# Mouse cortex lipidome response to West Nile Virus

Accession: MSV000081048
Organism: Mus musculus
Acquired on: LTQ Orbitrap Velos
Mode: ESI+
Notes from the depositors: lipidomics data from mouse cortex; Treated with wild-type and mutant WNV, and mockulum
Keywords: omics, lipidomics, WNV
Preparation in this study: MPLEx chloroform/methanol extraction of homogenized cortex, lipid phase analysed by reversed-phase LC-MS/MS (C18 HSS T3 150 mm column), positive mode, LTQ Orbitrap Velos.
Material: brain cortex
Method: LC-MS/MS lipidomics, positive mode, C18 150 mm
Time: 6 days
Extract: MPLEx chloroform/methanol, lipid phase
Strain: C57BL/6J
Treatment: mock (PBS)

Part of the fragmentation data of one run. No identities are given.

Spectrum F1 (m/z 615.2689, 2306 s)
strong (>30%): 597.5945 606.6458 487.4487 596.4579 483.3426 598.5777 493.3221 317.1171 315.1440 285.2114 252.1873 509.3517 333.4009 552.0527 358.2051 402.3524 264.2375 572.4960 373.1853
medium (5-30%): 383.3587 332.2084 541.3638

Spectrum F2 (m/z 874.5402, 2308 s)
strong (>30%): 689.6548 856.5510 787.5325
medium (5-30%): 776.6010 311.3300 790.4707 592.3215 786.4204 831.2258 815.7008 769.6420 857.1924 814.7346
weak (<5%): 733.5359 812.8187 525.4491 570.1891 503.2404 789.7491

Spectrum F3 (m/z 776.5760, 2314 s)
strong (>30%): 758.6606
medium (5-30%): 183.9271 678.5695

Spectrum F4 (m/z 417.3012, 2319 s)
strong (>30%): 400.2608 334.1906 417.3011
medium (5-30%): 206.0168 170.0410
weak (<5%): 278.2641

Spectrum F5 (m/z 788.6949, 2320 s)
strong (>30%): 435.3525
medium (5-30%): 647.5701 770.5061 183.9749 603.5818 771.4230 730.7045 745.3812
weak (<5%): 433.4413

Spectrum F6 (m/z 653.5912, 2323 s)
strong (>30%): 282.1937 354.3170 356.3380 595.5172 296.2504 256.1683 597.2755
medium (5-30%): 608.2572 636.5002 261.2369 568.1056 404.4650 568.8297 397.3235 230.0928 635.3934 172.0913 300.0439 609.4174 505.3393 468.2476 553.7117

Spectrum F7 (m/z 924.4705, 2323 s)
strong (>30%): 509.2022 837.4407
medium (5-30%): 124.9370 142.9474
weak (<5%): 735.4911

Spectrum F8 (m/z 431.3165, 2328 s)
strong (>30%): 414.2537 348.1969 320.8506
medium (5-30%): 318.8669 205.9987 169.9687 208.7734 292.3204
weak (<5%): 226.1803

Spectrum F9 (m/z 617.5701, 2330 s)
strong (>30%): 559.5756
medium (5-30%): 599.3751 600.4772 558.3297 393.2191 318.0986 379.1750 529.6152
weak (<5%): 495.2751 319.2364 395.3558 341.3824 572.5324 447.9742 523.4411

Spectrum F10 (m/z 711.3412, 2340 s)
strong (>30%): 264.2677
medium (5-30%): 265.2709 252.2671 282.2770

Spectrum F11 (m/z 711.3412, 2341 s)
strong (>30%): 264.2112 530.5408 548.5925 531.5784
medium (5-30%): 549.6697 693.5088 612.7715 650.5559 626.2306 532.6083 666.3062 265.1150 533.7433 279.2177 282.3419 311.3276 623.4085 440.4435 604.9331 371.0294 692.6747 652.3160

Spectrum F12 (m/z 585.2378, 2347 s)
strong (>30%): 568.1985
medium (5-30%): 567.5079 211.1887 339.9787 521.4567 566.5303
weak (<5%): 539.4832 522.5703

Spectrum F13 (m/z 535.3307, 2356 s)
strong (>30%): 423.2069
medium (5-30%): 367.1442 479.2695

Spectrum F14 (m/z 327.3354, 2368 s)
strong (>30%): 98.9839
medium (5-30%): 233.0342 174.9912 153.0693 164.9197 229.0983 215.0698
weak (<5%): 109.1003

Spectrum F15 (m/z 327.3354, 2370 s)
strong (>30%): 250.9844
medium (5-30%): 281.2149 309.2156 174.9918 267.2482 263.2621 133.1712
weak (<5%): 268.2398

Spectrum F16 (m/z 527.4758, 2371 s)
strong (>30%): 509.4442 482.4994 510.4876
medium (5-30%): 469.4616 464.4849 386.2608 491.3280 518.9299 467.3320 471.3333 437.4755 395.3410 391.8977 342.3624 441.3991 281.2102 442.0436 492.4986 365.1192
weak (<5%): 450.3024 513.7480 486.9267

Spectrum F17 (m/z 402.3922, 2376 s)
strong (>30%): 283.2627 118.0415 135.0385 384.3303
medium (5-30%): 128.9531 330.2449 366.3223 209.8263 135.9673 260.1761

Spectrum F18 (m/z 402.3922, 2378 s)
strong (>30%): 384.2731 283.2648 357.2815
medium (5-30%): 366.3784 339.0488 342.1642 316.9122 305.8708 136.9904 186.1684 123.1318 307.2559 330.3088 235.9925 358.1202 374.3382 175.2230 97.0329 344.0490 361.0771 267.2419 301.6870

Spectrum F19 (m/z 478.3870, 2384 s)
strong (>30%): 174.1483 478.3929 149.0226
medium (5-30%): 95.0867 109.1008 150.0265 111.9569 379.2195 237.0157 364.7745 186.0558 91.8860 101.9498 273.7343 472.4811

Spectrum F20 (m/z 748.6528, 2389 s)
strong (>30%): 650.5557 730.4772
medium (5-30%): 651.6875 607.3193 435.4095 364.1973 653.3557 184.0540 384.3932 605.5226 353.2455 420.3293 465.1964 739.6567 721.6224 292.3629 688.4952 703.5226 385.4205 663.1842 671.8047 293.1716

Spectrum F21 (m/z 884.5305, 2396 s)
strong (>30%): 699.5205
medium (5-30%): 797.5283 698.5381 624.5021 697.6157

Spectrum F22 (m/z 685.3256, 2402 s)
strong (>30%): 430.1147 429.2558 600.2579
medium (5-30%): 667.1170 356.1226 623.8876 515.5283 495.3569 642.4503 639.5840 669.0724 355.1902 676.6777 342.1331 296.2207 383.1272 550.4357 353.3099 496.4192 561.6376 649.0160 364.3778

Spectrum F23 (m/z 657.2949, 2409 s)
strong (>30%): 292.0540 497.5318 204.1261 559.5828 551.3189 310.0264 639.5546 616.3919 516.2279 372.3637
medium (5-30%): 601.3816 593.5756 389.4506 572.2432 627.5063 375.1208 517.2352 513.1946 649.1677 317.3650 370.2089 187.1026

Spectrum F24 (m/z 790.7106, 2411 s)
strong (>30%): 435.4346 605.6344
medium (5-30%): 772.6552 747.5994 773.6088 451.3813 649.5842 732.6332
weak (<5%): 714.7883

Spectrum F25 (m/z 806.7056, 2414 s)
strong (>30%): 435.3709 748.5519 797.5088
medium (5-30%): 336.0026
weak (<5%): 747.2975

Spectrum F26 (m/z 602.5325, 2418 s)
strong (>30%): 557.3709 539.5823 584.2483 585.2088 321.3240 517.2103 566.4899 542.4060 348.4312
medium (5-30%): 439.7647 265.1809 338.2447 162.9505 572.1822 444.8703 546.3513 135.1427 499.3466 469.1212 366.1712 558.7031 370.9974

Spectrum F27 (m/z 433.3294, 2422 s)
strong (>30%): 320.9156 275.0870 141.0872 322.8578 127.1328 289.2219 293.1177 307.2502
medium (5-30%): 416.3526 319.0028 210.8713 415.4646 209.0337 323.9744 321.8882
weak (<5%): 166.9083

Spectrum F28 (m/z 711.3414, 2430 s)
strong (>30%): 666.3860 693.4015 613.4862
medium (5-30%): 651.1884 644.4762 264.2531 291.2784 694.2784 667.0649 612.5724 641.4799 623.8680 611.3718 526.4631 452.4294 496.1393 525.2643 548.5817 530.7018 497.5216 598.5114 665.4764

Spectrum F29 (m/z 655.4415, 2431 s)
strong (>30%): 638.1783
medium (5-30%): 599.3434 485.4049 467.4185 638.8084 636.8812 557.4518 597.4083 403.3879 570.4633 574.5162 611.9448 377.3443 415.3386 628.1881 609.5146
weak (<5%): 620.6409 507.6194 376.1933 237.1712 611.1163 463.3015

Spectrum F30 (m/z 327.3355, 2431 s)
strong (>30%): 98.9839
medium (5-30%): 233.0358 174.9916 164.9195 251.0459 266.9855 153.0692
weak (<5%): 95.0854 128.9525
